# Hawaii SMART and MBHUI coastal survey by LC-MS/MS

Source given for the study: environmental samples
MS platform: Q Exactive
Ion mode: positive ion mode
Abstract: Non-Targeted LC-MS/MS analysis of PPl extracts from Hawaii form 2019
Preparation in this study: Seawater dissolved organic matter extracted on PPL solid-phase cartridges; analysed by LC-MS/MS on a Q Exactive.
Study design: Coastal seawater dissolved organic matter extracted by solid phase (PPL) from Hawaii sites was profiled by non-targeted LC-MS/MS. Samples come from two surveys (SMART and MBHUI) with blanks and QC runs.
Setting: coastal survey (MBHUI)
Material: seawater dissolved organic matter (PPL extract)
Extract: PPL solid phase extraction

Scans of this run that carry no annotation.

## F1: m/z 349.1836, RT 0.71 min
349.1834 999
331.1546 7
280.8954 12
244.8549 7
222.9404 16
222.8792 38
220.9340 5
216.9871 5
166.9161 10
164.9205 174
126.8955 55
124.8974 45
114.0918 15
96.9221 14
90.9772 19
84.9603 10
82.9455 154
80.9485 335

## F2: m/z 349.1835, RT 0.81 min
349.1833 999
290.7881 7
222.9400 22
222.8788 19
164.9205 88
126.8954 48
124.8975 37
114.0918 7
90.9771 7
82.9455 137
80.9485 316

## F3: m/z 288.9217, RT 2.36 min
271.1682 18
271.1332 20
229.1242 18
220.9346 347
220.9133 18
187.1102 16
90.9772 999
77.9284 12

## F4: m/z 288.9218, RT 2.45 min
288.9227 14
271.1343 18
243.1389 27
237.9076 22
229.1236 21
225.1291 13
220.9556 27
220.9346 373
215.1434 18
215.1088 13
196.9781 16
173.1321 14
159.1159 14
90.9772 999
89.8653 13

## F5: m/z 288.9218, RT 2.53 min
271.1693 26
243.1402 20
227.1414 19
220.9345 327
182.1205 13
145.1013 16
133.1015 14
128.0054 13
90.9772 999
79.0549 13

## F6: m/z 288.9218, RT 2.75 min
249.7745 14
243.1732 17
243.1384 24
237.9087 16
229.1600 15
229.1249 17
220.9554 23
220.9347 358
207.1162 14
201.1271 17
109.1006 15
90.9772 999
87.0323 14

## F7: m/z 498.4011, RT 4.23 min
453.3435 999
445.8391 11
435.3330 511
420.0172 11
340.2596 37
339.2759 22
322.2488 251
228.1599 67
227.1756 24
226.1917 57
209.1648 205
114.0917 176
113.1075 30
96.0812 46

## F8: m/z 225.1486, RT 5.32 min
225.1468 556
207.1379 999
207.1020 152
189.1278 235
183.1386 144
179.1068 181
167.1066 164
165.1272 245
165.0908 188
161.1326 156
161.0963 178
151.0759 104
149.0962 346
147.1168 238
147.0808 115
137.0961 313
137.0601 99
133.1010 126
125.0965 143
123.1170 174
123.0807 310
121.1014 296
119.0860 234
111.0809 88
109.1015 399
109.0652 262
107.0859 326
105.0704 142
99.0445 521
97.0653 166
95.0861 216
95.0497 143
93.0705 153
85.0289 254
83.0499 92
81.0704 182

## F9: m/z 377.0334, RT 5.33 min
377.0339 149
359.1870 17
249.1209 999
206.1159 19
193.0952 63
189.0889 28
167.1066 19
166.1230 25
161.0981 18
149.0967 39
121.1017 19
115.0756 16
111.0809 46
107.0860 13
93.0706 20
91.0544 14
89.0600 16
85.0654 62
84.0816 17

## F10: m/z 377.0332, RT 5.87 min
377.0336 161
359.1868 13
359.1476 15
341.1740 13
315.1577 12
249.1210 999
206.1150 46
193.0956 56
192.1013 10
189.0896 17
176.9822 10
166.1232 38
163.0736 13
161.0971 10
149.0962 50
148.1119 13
123.0806 12
121.1019 13
111.0807 15
111.0169 27
109.0650 18
107.0860 24
105.0709 12
99.0442 13
93.0702 12
91.0551 11
85.0655 20
84.0814 12
83.0498 12

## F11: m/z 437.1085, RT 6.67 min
437.1099 138
401.1326 11
337.0929 60
305.0663 999
301.1158 87
288.0834 14
286.0929 11
270.0732 13
266.1021 16
248.0917 37
220.0959 11
192.0188 55
170.0370 29
166.0863 18
153.0546 44
138.0913 33
136.0370 141
135.0442 44
134.0589 11

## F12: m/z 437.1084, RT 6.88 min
437.1085 131
401.1310 16
378.0930 91
337.0924 65
305.0663 999
301.1161 79
288.0832 17
270.0735 12
266.1014 18
250.1806 33
248.0921 40
220.0970 12
192.0186 61
170.0368 23
166.0863 22
153.0548 48
138.0915 30
136.0370 148
135.0440 55
134.0603 13
123.0805 15
114.0555 13
107.0856 13
86.0605 10

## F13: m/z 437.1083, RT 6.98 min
437.1086 86
419.2045 32
419.0624 22
378.0921 207
337.0925 48
309.1679 26
305.0662 999
301.1166 81
288.0849 22
266.1020 23
250.1802 45
248.0922 40
194.1157 29
192.0189 44
189.0916 20
182.0828 20
170.0370 32
166.0859 23
161.0959 28
153.0544 42
138.0910 45
136.0370 124
135.0440 38
123.0805 34
121.1015 27
119.0858 33
114.0551 19
111.0808 20
109.0653 34
107.0860 35
105.0701 33
95.0862 33
95.0497 27
93.0705 36
91.0549 29
86.0607 39

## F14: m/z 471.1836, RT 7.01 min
471.1777 999
385.1471 195
367.1367 206
307.2365 8
299.1100 306
281.0995 567
267.1198 52
245.1366 37
237.9845 6
231.2120 6
231.1382 9
227.0891 117
213.0733 215
195.0628 333
191.0694 10
187.0969 19
169.0858 12
160.8861 7
154.1082 7
148.0595 7
145.1008 6
129.0548 20
127.0369 19
123.0804 9
111.0443 30
109.0654 13
107.0850 7
105.0704 8
101.0601 12
93.0704 9
89.0600 7
83.0499 10
81.0703 13

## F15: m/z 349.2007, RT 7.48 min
349.1992 999
331.1905 318
331.1523 89
313.1803 152
303.1950 94
295.1694 72
289.1428 72
285.1853 141
271.1703 85
267.1749 70
243.1391 93
177.0910 66
173.1331 69
171.1170 90
163.1114 67
161.0966 75
159.1170 100
157.1013 100
145.1015 149
143.0857 67
135.0811 90
133.1014 108
131.0861 93
125.0965 94
123.0806 384
121.1015 87
121.0652 72
119.0859 120
109.1016 74
109.0653 88
107.0860 134
105.0704 82
95.0860 123
95.0494 74
93.0704 105
81.0706 87

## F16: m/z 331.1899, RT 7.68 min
331.1891 999
313.1789 215
295.1690 130
285.1846 139
285.1490 72
274.0099 66
271.1708 83
267.1735 108
225.1269 73
211.1124 94
187.1122 83
185.1323 72
183.1171 75
173.0962 73
171.1171 79
159.1168 70
157.1014 108
149.0963 75
145.1013 77
143.0860 70
137.0961 76
135.0805 79
133.1015 100
131.0858 90
123.0809 102
121.1012 91
119.0859 152
111.0807 147
109.1016 89
109.0652 66
107.0859 143
105.0703 101
95.0859 133
93.0704 163
91.0547 70
81.0705 130

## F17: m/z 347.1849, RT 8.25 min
347.1837 999
329.2118 83
329.1748 294
311.1637 106
301.1795 106
287.1649 80
283.1694 218
269.1542 84
255.1749 135
231.1380 151
189.0913 84
187.1122 89
185.1326 76
183.1173 78
171.1169 125
161.1329 78
161.0963 91
159.1171 117
157.1017 105
151.0759 80
147.1171 112
147.0809 86
145.1014 128
133.1013 145
131.0858 101
123.0807 101
121.1016 101
119.0859 138
107.0858 170
105.0704 102
95.0863 148
93.0703 144
91.0547 80
81.0705 165
80.9486 109
79.0550 90

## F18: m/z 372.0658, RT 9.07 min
354.2094 25
337.1817 20
336.2478 55
334.2349 264
331.1867 33
327.0092 44
319.2268 43
316.2227 22
292.2066 53
279.0421 42
250.9999 177
234.2594 18
234.1466 24
226.2164 28
220.1317 39
174.9922 280
164.1075 31
159.1179 22
151.1116 20
144.0661 50
135.0805 24
131.0857 19
123.1176 18
121.1018 28
121.0661 20
119.0861 24
116.9949 32
109.1017 33
107.0860 41
105.0709 26
98.9846 999
95.0862 50
93.0703 36
83.0863 20
81.0705 40
79.0550 19

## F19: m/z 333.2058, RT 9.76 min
333.2044 999
315.1956 225
297.1851 94
287.2004 148
269.1899 100
185.1331 79
175.1119 79
173.1330 107
173.0963 66
171.1164 96
165.0910 118
161.1326 74
161.0959 71
159.1171 108
157.1010 91
150.0632 119
149.0959 75
149.0598 137
147.1167 109
145.1012 126
135.1168 113
135.0807 71
133.1013 139
131.0855 112
123.1169 66
123.0807 253
121.1015 156
119.0859 122
109.1015 169
107.0859 150
105.0703 103
95.0860 215
95.0498 86
93.0704 154
91.0547 77
81.0706 174

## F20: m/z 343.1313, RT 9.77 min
343.1312 999
326.2411 37
325.2163 49
325.1785 99
308.2306 55
293.2104 66
290.2188 34
275.2005 87
250.0521 93
240.2322 86
173.1328 35
159.1171 52
157.1013 43
147.1167 37
145.1014 62
137.0964 53
135.1171 55
133.1015 70
131.0859 51
125.0964 33
123.1170 60
121.1015 93
119.0860 67
111.0807 34
109.1016 87
107.0861 86
105.0706 45
97.1015 44
97.0651 38
95.0860 119
95.0164 56
93.0703 81
91.0546 40
83.0861 52
81.0705 92
79.0551 44

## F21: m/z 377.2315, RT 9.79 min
377.2298 999
317.2115 54
299.2014 66
213.1644 62
211.1480 49
203.1068 117
197.1326 49
193.1225 47
175.1119 128
173.1330 49
171.1171 46
165.1274 74
161.0963 48
159.1169 63
157.1013 57
149.0965 64
147.1170 121
147.0805 47
145.1014 61
135.1171 84
135.0805 44
133.1015 97
131.0855 66
125.0963 108
123.1173 56
123.0808 93
121.1015 84
119.0857 113
109.1018 102
109.0653 52
107.0860 217
105.0704 66
95.0860 119
93.0704 74
91.0546 80
81.0704 91

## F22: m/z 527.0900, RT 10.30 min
527.0900 216
414.2259 30
399.1778 999
396.2142 10
343.1515 20
261.0734 82
259.0946 26
233.0785 142
223.1310 18
194.1156 11
189.0896 11
186.0888 12
167.1070 21
163.0728 10
159.1169 15
149.0961 30
149.0597 85
135.0802 11
133.1011 11
133.0650 10
131.0855 20
125.0962 14
123.0808 22
121.1012 25
119.0857 21
109.1016 15
109.0648 39
107.0860 39
105.0703 20
105.0338 28
95.0859 26
95.0496 14
93.0703 18
91.0549 14
85.0654 103
81.0704 23

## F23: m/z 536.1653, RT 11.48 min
503.1088 37
415.0370 122
359.0288 79
344.9763 157
299.0617 999
283.0304 70
281.0508 135
272.1855 11
267.0000 11
239.0948 81
227.0213 15
225.0426 47
223.0637 41
221.0844 37
167.0555 246
154.1227 23
149.0449 183
112.0760 11
91.0579 133
89.0600 10

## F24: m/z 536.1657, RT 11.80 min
503.1098 26
415.0366 97
359.0281 95
344.9756 142
299.0617 999
283.0308 66
281.0505 115
239.0944 64
225.0432 60
223.0646 41
221.0854 38
178.8691 11
173.8590 13
167.0553 275
149.0448 144
109.1017 12
95.0858 15
95.0499 12
93.0706 12
91.0581 133
89.0604 17

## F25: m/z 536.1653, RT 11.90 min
524.9381 11
503.1057 22
470.0094 11
415.0359 124
359.0282 102
355.0672 12
344.9764 178
324.9857 11
299.0617 999
283.0304 81
281.0508 139
272.2203 10
239.0950 82
227.0232 15
225.0435 45
223.0640 44
221.0849 39
210.1857 37
167.0555 304
149.0450 199
112.0762 28
109.1014 11
95.0862 17
95.0493 12
91.0579 159
82.0660 15
81.0705 12

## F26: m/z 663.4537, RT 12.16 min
663.4556 50
607.3917 266
551.3290 483
517.1437 11
495.2661 999
439.2034 724
383.1405 474
383.0905 19
351.0031 12
327.0783 327
308.2752 10
307.1099 15
279.8587 11
251.0467 32
246.2466 12
200.1645 14
182.1543 20
172.1702 18
172.1331 63
160.1148 11
154.1230 56

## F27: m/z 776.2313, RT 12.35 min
503.1084 22
445.1183 45
431.0877 19
429.0888 232
415.0367 61
373.0793 123
371.1477 16
371.1014 263
360.0302 16
359.0287 531
357.0674 38
355.0701 999
344.9752 64
342.9973 47
341.0174 60
324.9874 40
303.0206 123
299.0619 900
297.0815 75
285.0098 592
284.9777 18
283.0302 57
281.0511 127
268.9788 212
266.9995 36
239.0948 55
227.0216 72
225.0430 313
223.0638 287
221.0848 24
167.0555 252
149.0448 163
114.0737 22
93.0370 27
91.0580 747
75.0268 31

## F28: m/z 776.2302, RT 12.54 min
700.9084 47
627.2161 46
503.1077 50
429.0923 208
373.0809 88
371.1013 179
359.0289 683
357.0729 58
355.1125 68
355.0702 979
344.9744 47
341.0180 50
303.0209 142
299.0944 57
299.0618 999
297.0826 102
285.0094 700
281.0510 130
268.9780 180
253.1043 41
239.0957 62
227.0213 67
225.0430 262
223.0632 342
172.1308 36
169.8010 35
167.0555 292
161.1447 39
154.1230 45
149.0452 215
91.0579 937
85.0067 30

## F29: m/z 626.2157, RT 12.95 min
449.4295 22
429.0884 125
373.0812 136
371.1011 258
359.0291 347
355.0700 999
342.9968 32
341.0196 52
324.9872 27
303.0204 85
301.0668 20
299.0617 732
297.0833 65
285.0095 535
284.9781 28
283.0305 42
281.0509 102
268.9785 164
266.9987 36
239.0952 35
227.0229 83
225.0428 341
223.0639 391
190.1440 19
167.0549 102
163.9269 18
149.0449 58
143.8236 19
91.0579 603
75.0267 24

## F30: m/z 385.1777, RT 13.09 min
385.1765 51
324.3266 121
310.3107 116
238.9076 43
236.9064 153
236.8767 32
235.0281 32
228.8933 32
90.9772 999
